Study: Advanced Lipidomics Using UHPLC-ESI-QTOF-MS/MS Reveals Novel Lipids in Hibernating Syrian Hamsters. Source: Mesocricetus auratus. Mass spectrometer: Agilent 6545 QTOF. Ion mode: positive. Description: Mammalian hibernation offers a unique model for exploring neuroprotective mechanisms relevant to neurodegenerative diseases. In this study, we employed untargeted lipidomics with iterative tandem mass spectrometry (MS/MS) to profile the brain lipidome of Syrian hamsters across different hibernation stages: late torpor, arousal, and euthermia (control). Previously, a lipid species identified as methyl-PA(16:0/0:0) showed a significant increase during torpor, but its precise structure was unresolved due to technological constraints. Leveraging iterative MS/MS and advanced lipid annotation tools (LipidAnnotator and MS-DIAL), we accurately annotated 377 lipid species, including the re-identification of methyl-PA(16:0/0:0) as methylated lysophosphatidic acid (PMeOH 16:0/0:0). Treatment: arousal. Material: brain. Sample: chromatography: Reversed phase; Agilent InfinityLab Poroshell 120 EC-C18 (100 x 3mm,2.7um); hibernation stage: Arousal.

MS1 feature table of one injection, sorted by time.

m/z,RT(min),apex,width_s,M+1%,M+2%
658.510,11.64,2.1e3,406,-,-
727.588,11.64,1.7e3,14,-,-
396.308,11.64,1.6e3,41,-,-
713.569,11.64,1.3e3,9,-,-
386.381,11.64,7.4e2,6,-,-
798.538,11.66,3.0e3,16,-,-
590.548,11.66,2.1e3,4,-,-
922.699,11.66,1.6e3,6,-,-
445.381,11.66,1.5e3,62,-,-
862.554,11.66,1.5e3,15,-,-
450.341,11.66,1.4e3,44,-,-
585.478,11.66,1.3e3,73,-,-
729.591,11.66,1.3e3,8,-,-
861.692,11.66,1.2e3,6,-,-
131.162,11.66,1.1e3,15,-,-
883.570,11.66,8.7e2,5,-,-
864.646,11.68,4.5e3,6,61,-
394.352,11.68,3.9e3,427,-,-
850.617,11.68,3.6e3,4,58,-
916.645,11.68,1.8e3,5,-,-
888.569,11.68,1.8e3,15,55,-
435.266,11.68,1.6e3,95,-,-
513.419,11.68,1.6e3,424,-,-
370.387,11.68,1.1e3,28,-,-
757.586,11.68,1.0e3,17,-,-
645.497,11.68,1.0e3,46,-,-
884.534,11.68,9.5e2,13,-,-
370.432,11.68,8.9e2,8,-,-
202.216,11.68,8.3e2,9,-,-
325.227,11.68,7.4e2,11,-,-
413.265,11.68,7.4e2,7,-,-
149.023,11.69,3.3e3,124,-,-
702.650,11.69,2.5e3,5,-,-
557.447,11.69,1.8e3,109,-,-
505.386,11.71,4.0e3,421,-,-
628.498,11.71,3.0e3,49,36,-
584.473,11.71,2.3e3,424,-,-
419.315,11.71,2.0e3,46,-,-
105.029,11.71,1.8e3,18,-,-
391.351,11.71,1.7e3,419,-,-
632.585,11.71,1.5e3,10,-,-
829.668,11.71,1.3e3,8,-,-
725.604,11.71,1.3e3,51,72,-
172.115,11.71,1.3e3,46,-,-
294.206,11.71,1.0e3,7,-,-
580.566,11.73,4.0e3,4,-,-
449.337,11.73,3.9e3,49,-,-
627.492,11.73,3.6e3,18,-,-
791.602,11.73,3.4e3,6,49,-
602.547,11.73,3.2e3,4,-,-
408.368,11.73,3.1e3,420,29,-
213.009,11.73,2.4e3,15,-,-
862.634,11.73,2.4e3,5,-,-
385.379,11.73,2.2e3,410,-,-
562.557,11.73,2.1e3,4,-,-
898.700,11.73,1.7e3,6,-,-
666.686,11.73,1.4e3,4,-,-
541.451,11.73,1.2e3,125,-,-
143.126,11.73,1.1e3,8,-,-
285.334,11.73,1.1e3,41,-,-
687.557,11.73,1.0e3,6,-,-
165.965,11.73,1.0e3,15,-,-
358.368,11.73,9.9e2,17,-,-
488.394,11.73,9.3e2,10,-,-
732.546,11.73,8.8e2,21,-,-
563.467,11.73,8.5e2,9,-,-
241.040,11.73,7.9e2,6,-,-
477.368,11.74,1.6e3,28,-,-
453.398,11.74,1.5e3,102,-,-
371.162,11.74,1.0e3,11,-,-
400.346,11.74,1.0e3,17,-,-
825.690,11.74,1.0e3,5,-,-
613.513,11.74,9.1e2,11,-,-
596.510,11.74,8.7e2,10,-,-
570.457,11.76,4.1e3,423,-,-
798.602,11.76,4.1e3,6,53,-
556.442,11.76,3.4e3,424,-,-
850.569,11.76,2.8e3,5,46,-
647.500,11.76,2.7e3,4,-,-
350.326,11.76,1.5e3,74,-,-
580.639,11.76,1.2e3,11,-,-
464.430,11.76,1.1e3,16,-,-
234.185,11.76,9.1e2,11,-,-
613.556,11.76,7.9e2,4,-,-
419.274,11.76,7.7e2,5,-,-
385.177,11.76,7.1e2,7,-,-
214.253,11.78,1.8e3,389,-,-
497.425,11.78,1.7e3,103,-,-
768.590,11.78,1.6e3,11,-,-
186.994,11.78,1.2e3,14,-,-
790.567,11.78,1.2e3,20,-,-
603.508,11.78,1.1e3,12,-,-
508.456,11.78,1.0e3,14,-,-
421.361,11.78,1.0e3,41,-,-
327.382,11.78,8.0e2,14,-,-
369.384,11.79,3.8e3,58,-,-
689.491,11.79,3.0e3,4,-,-
531.476,11.79,2.9e3,5,-,-
569.433,11.79,2.7e3,4,-,-
910.548,11.79,1.2e3,14,-,-
571.431,11.79,1.2e3,31,-,-
601.474,11.79,1.2e3,101,-,-
395.356,11.79,1.2e3,51,-,-
495.481,11.79,1.0e3,8,-,-
196.181,11.79,9.9e2,18,-,-
779.653,11.79,9.4e2,6,-,-
447.346,11.81,2.6e3,29,40,-
425.366,11.81,1.4e3,418,-,-
538.398,11.81,1.2e3,27,-,-
242.284,11.81,1.2e3,135,-,-
586.463,11.81,1.2e3,19,-,-
833.612,11.83,4.0e3,3,-,-
649.516,11.83,2.8e3,7,-,-
794.605,11.83,2.0e3,9,-,-
465.362,11.83,2.0e3,434,-,-
456.285,11.83,1.4e3,52,-,-
651.533,11.83,1.4e3,5,-,-
372.321,11.83,1.2e3,54,-,-
605.455,11.84,4.0e3,27,44,-
843.667,11.84,3.8e3,7,-,-
854.717,11.84,3.7e3,7,-,-
844.667,11.84,3.4e3,6,42,-
869.682,11.84,2.8e3,4,-,-
494.566,11.84,1.9e3,28,-,-
571.541,11.84,1.8e3,4,-,-
659.406,11.84,1.7e3,5,-,-
564.429,11.84,1.5e3,23,-,-
534.442,11.84,1.5e3,38,-,-
364.342,11.84,1.1e3,51,-,-
363.310,11.84,1.0e3,50,-,-
547.400,11.84,8.6e2,16,-,-
771.642,11.86,2.8e3,16,-,-
712.601,11.86,2.3e3,6,63,-
700.570,11.86,1.5e3,21,-,-
724.678,11.86,1.2e3,4,-,-
629.583,11.86,1.2e3,7,-,-
870.641,11.88,3.3e3,5,49,-
924.717,11.88,3.2e3,5,-,-
711.600,11.88,3.1e3,6,-,-
946.656,11.88,2.7e3,5,57,-
863.707,11.88,2.5e3,5,79,-
714.588,11.88,2.0e3,30,-,-
591.496,11.88,1.9e3,4,-,-
713.569,11.88,1.9e3,12,-,-
571.461,11.88,1.8e3,422,-,-
699.551,11.88,1.5e3,8,-,-
701.571,11.88,1.2e3,15,-,-
977.920,11.88,1.0e3,9,-,-
881.564,11.89,4.2e3,27,88,38
796.618,11.89,4.1e3,6,54,-
907.620,11.89,2.8e3,4,55,-
531.408,11.89,2.6e3,26,-,-
739.621,11.89,2.4e3,25,64,-
933.637,11.89,2.3e3,4,45,-
906.620,11.89,2.0e3,4,-,-
675.532,11.89,1.5e3,7,-,-
699.593,11.89,1.2e3,14,-,-
544.452,11.89,1.2e3,8,-,-
698.603,11.89,9.4e2,5,-,-
820.660,11.91,4.2e3,7,-,-
516.418,11.91,3.5e3,36,-,-
523.510,11.91,2.6e3,10,38,-
670.623,11.91,2.5e3,24,-,-
636.639,11.91,2.3e3,6,-,-
654.596,11.91,1.9e3,22,61,-
823.512,11.91,1.3e3,17,-,-
602.586,11.93,3.3e3,8,-,-
826.569,11.93,2.3e3,4,-,-
659.511,11.93,1.4e3,32,-,-
1012.664,11.93,1.3e3,5,-,-
672.528,11.93,1.2e3,89,-,-
824.518,11.93,1.2e3,8,-,-
597.576,11.93,1.1e3,6,-,-
558.433,11.93,1.0e3,74,-,-
753.636,11.94,1.7e3,29,-,-
360.362,11.94,1.7e3,422,-,-
682.628,11.94,1.4e3,30,-,-
410.325,11.94,1.2e3,12,-,-
739.653,11.94,9.6e2,5,-,-
579.581,11.96,2.2e3,8,-,-
625.606,11.96,2.0e3,6,-,-
151.096,11.96,1.5e3,419,-,-
580.580,11.96,1.4e3,19,-,-
566.564,11.96,1.3e3,30,-,-
694.627,11.96,1.3e3,19,-,-
698.653,11.96,1.1e3,5,-,-
812.614,11.98,4.4e3,5,-,-
796.583,11.98,3.4e3,4,-,-
741.600,11.98,3.4e3,14,-,-
909.636,11.98,3.0e3,4,-,-
953.734,11.98,2.8e3,10,-,-
540.532,11.98,2.2e3,9,-,-
882.615,11.98,2.1e3,4,-,-
920.640,11.98,2.1e3,13,-,-
754.636,11.98,1.5e3,11,-,-
922.652,11.99,3.9e3,4,-,-
769.632,11.99,3.8e3,21,-,-
727.584,11.99,3.1e3,10,-,-
583.565,11.99,3.0e3,5,-,-
859.666,11.99,2.4e3,4,-,-
766.577,11.99,2.4e3,9,-,-
742.613,11.99,2.3e3,25,67,-
628.551,11.99,2.1e3,9,-,-
823.602,11.99,2.1e3,4,-,-
740.637,11.99,1.8e3,13,-,-
768.650,11.99,1.7e3,10,-,-
726.619,11.99,1.2e3,11,-,-
637.586,11.99,1.2e3,28,-,-
415.274,11.99,1.2e3,12,-,-
684.572,11.99,1.1e3,5,-,-
713.611,11.99,1.1e3,8,-,-
669.578,12.01,2.9e3,9,-,-
839.703,12.01,2.6e3,9,-,-
894.621,12.01,2.4e3,7,-,-
921.637,12.01,2.3e3,5,-,-
788.556,12.01,1.9e3,18,-,-
792.593,12.01,1.8e3,5,-,-
610.583,12.01,1.6e3,19,-,-
741.636,12.01,1.6e3,14,-,-
715.588,12.01,1.5e3,29,-,-
695.628,12.01,1.5e3,25,-,-
853.720,12.01,1.4e3,6,-,-
128.126,12.01,1.3e3,27,-,-
801.569,12.01,1.3e3,6,-,-
754.644,12.01,1.1e3,16,-,-
833.241,12.01,8.5e2,7,-,-
550.628,12.03,4.5e3,24,49,-
621.520,12.03,4.2e3,29,40,-
697.652,12.03,4.1e3,25,-,-
787.553,12.03,2.3e3,32,-,-
585.445,12.03,2.2e3,32,-,-
852.586,12.03,2.2e3,4,-,-
142.140,12.03,1.5e3,21,-,-
854.594,12.03,1.4e3,6,-,-
759.523,12.03,1.1e3,20,-,-
537.533,12.04,2.1e3,33,48,-
752.658,12.04,1.1e3,27,-,-
563.466,12.04,9.7e2,6,-,-
882.750,12.06,4.5e3,4,67,-
868.680,12.06,3.4e3,5,65,-
680.480,12.06,2.7e3,27,-,-
845.677,12.06,2.6e3,7,-,-
737.539,12.06,2.4e3,26,-,-
750.554,12.06,1.1e3,7,-,-
627.568,12.06,1.1e3,5,-,-
662.598,12.06,8.7e2,4,-,-
693.522,12.08,3.6e3,4,-,-
634.611,12.08,3.1e3,9,-,-
781.667,12.08,2.7e3,15,-,-
104.107,12.08,2.4e3,12,-,-
807.684,12.08,2.1e3,9,-,-
608.604,12.08,2.0e3,8,-,-
737.638,12.08,1.4e3,5,-,-
799.247,12.08,1.3e3,16,-,-
525.498,12.08,1.2e3,36,-,-
553.370,12.08,1.1e3,15,-,-
370.387,12.08,8.2e2,11,-,-
677.547,12.09,3.8e3,4,-,-
623.573,12.09,2.5e3,11,-,-
920.681,12.09,2.4e3,5,-,-
655.566,12.09,2.3e3,6,-,-
539.514,12.09,1.3e3,21,-,-
517.419,12.09,1.2e3,38,-,-
196.181,12.09,1.1e3,309,-,-
758.221,12.09,9.1e2,8,-,-
690.605,12.11,4.3e3,4,50,-
827.699,12.11,4.0e3,7,-,-
599.460,12.11,3.1e3,30,-,-
757.643,12.11,3.0e3,11,-,-
864.690,12.11,2.4e3,5,-,-
770.637,12.11,2.0e3,7,-,-
756.623,12.11,2.0e3,4,-,-
892.662,12.11,1.7e3,7,-,-
665.618,12.11,1.1e3,18,-,-
683.597,12.11,1.0e3,10,-,-
948.671,12.13,4.3e3,4,-,-
937.739,12.13,3.0e3,4,66,-
884.573,12.13,2.8e3,5,-,-
954.658,12.13,2.5e3,4,-,-
648.592,12.13,2.1e3,5,-,-
867.735,12.13,1.9e3,13,-,-
769.664,12.13,1.8e3,16,-,-
936.659,12.13,1.7e3,4,-,-
444.308,12.13,1.5e3,21,-,-
723.665,12.13,1.1e3,10,-,-
169.966,12.13,1.0e3,187,-,-
167.964,12.13,9.3e2,67,-,-
415.274,12.13,9.3e2,39,-,-
430.293,12.13,9.2e2,5,-,-
881.747,12.13,9.0e2,6,-,-
558.434,12.13,8.1e2,7,-,-
613.476,12.14,3.5e3,46,-,-
600.470,12.14,3.4e3,414,-,-
674.607,12.14,2.9e3,5,-,-
846.621,12.14,2.6e3,29,-,-
679.562,12.14,2.3e3,6,-,-
858.700,12.14,1.9e3,4,-,-
770.649,12.14,1.5e3,14,-,-
910.589,12.14,1.4e3,5,-,-
653.548,12.14,1.3e3,13,-,-
768.659,12.14,1.3e3,11,-,-
914.733,12.14,1.2e3,4,-,-
893.753,12.14,1.2e3,13,-,-
856.679,12.16,3.9e3,5,65,-
826.681,12.16,2.9e3,10,-,-
858.746,12.16,2.0e3,8,-,-
763.553,12.16,1.2e3,6,-,-
628.547,12.16,1.2e3,16,-,-
833.613,12.16,1.2e3,12,-,-
980.849,12.16,1.0e3,11,-,-
754.663,12.16,9.7e2,9,-,-
642.564,12.16,7.9e2,6,-,-
676.613,12.16,7.3e2,5,-,-
614.483,12.18,4.0e3,94,-,-
681.614,12.18,1.6e3,10,-,-
868.603,12.18,1.5e3,34,-,-
750.406,12.18,1.2e3,4,-,-
615.570,12.18,1.2e3,19,-,-
607.571,12.18,1.1e3,27,-,-
553.529,12.19,3.0e3,42,-,-
666.605,12.19,2.5e3,5,-,-
599.574,12.19,2.4e3,6,-,-
671.559,12.19,2.3e3,5,-,-
298.346,12.19,1.4e3,55,-,-
657.612,12.19,1.3e3,4,-,-
165.965,12.19,1.3e3,55,-,-
873.641,12.19,9.7e2,18,-,-
413.266,12.19,8.2e2,20,-,-
699.604,12.19,6.9e2,15,-,-
603.532,12.21,3.9e3,4,-,-
644.596,12.21,3.6e3,5,-,-
163.968,12.21,2.8e3,50,-,-
551.542,12.21,2.5e3,17,44,-
631.566,12.21,1.2e3,9,-,-
616.585,12.21,1.1e3,5,-,-
563.542,12.21,1.0e3,5,-,-
629.549,12.23,2.4e3,6,-,-
879.710,12.23,2.0e3,4,-,-
625.608,12.23,1.6e3,14,-,-
674.623,12.23,1.3e3,4,-,-
712.691,12.23,1.1e3,4,-,-
684.644,12.23,9.8e2,4,-,-
724.680,12.23,8.6e2,9,-,-
403.234,12.23,8.4e2,10,-,-
760.581,12.23,8.1e2,89,-,-
857.719,12.24,4.2e3,4,-,-
697.609,12.24,3.9e3,6,52,-
776.652,12.24,2.7e3,7,55,-
656.583,12.24,2.5e3,17,-,-
874.671,12.24,2.3e3,4,-,-
872.636,12.24,1.3e3,19,-,-
419.351,12.24,9.9e2,15,-,-
755.642,12.24,9.4e2,10,-,-
842.709,12.26,4.3e3,4,58,-
798.642,12.26,3.9e3,4,57,-
772.622,12.26,3.7e3,5,50,-
817.701,12.26,2.7e3,7,-,-
841.719,12.26,1.9e3,7,-,-
847.626,12.26,1.5e3,39,-,-
953.790,12.26,9.8e2,10,-,-
768.669,12.26,8.8e2,18,-,-
389.396,12.26,7.2e2,4,-,-
735.626,12.26,7.2e2,6,-,-
851.783,12.26,7.2e2,7,-,-
862.713,12.28,1.8e3,4,-,-
568.554,12.28,1.6e3,45,-,-
928.748,12.29,2.2e3,6,57,-
892.676,12.29,1.4e3,6,-,-
607.612,12.29,1.2e3,22,-,-
783.678,12.29,8.6e2,18,-,-
943.719,12.29,8.0e2,8,-,-
845.610,12.29,6.9e2,7,-,-
589.530,12.31,3.3e3,23,44,-
818.662,12.31,3.3e3,6,57,-
902.732,12.31,2.7e3,8,68,-
866.661,12.31,2.3e3,6,62,-
809.697,12.31,2.0e3,24,-,-
991.937,12.31,1.2e3,29,74,-
465.388,12.31,7.9e2,26,-,-
950.905,12.31,6.7e2,7,-,-
890.584,12.31,6.2e2,5,-,-
650.645,12.33,4.1e3,4,-,-
682.681,12.33,2.5e3,5,54,-
674.609,12.33,2.5e3,5,-,-
672.626,12.33,2.2e3,4,-,-
848.694,12.33,1.8e3,4,-,-
695.537,12.33,1.8e3,4,-,-
679.562,12.33,1.6e3,4,-,-
826.708,12.33,1.5e3,7,56,-
169.134,12.33,7.5e2,15,-,-
752.718,12.34,1.5e3,6,-,-
676.621,12.34,9.8e2,10,-,-
646.600,12.34,8.3e2,9,-,-
726.707,12.36,2.5e3,5,-,-
636.633,12.36,1.8e3,6,-,-
658.608,12.36,1.4e3,4,-,-
690.633,12.36,1.4e3,4,-,-
671.625,12.36,1.3e3,6,-,-
613.586,12.36,1.1e3,6,-,-
1473.975,12.36,1.1e3,4,-,-
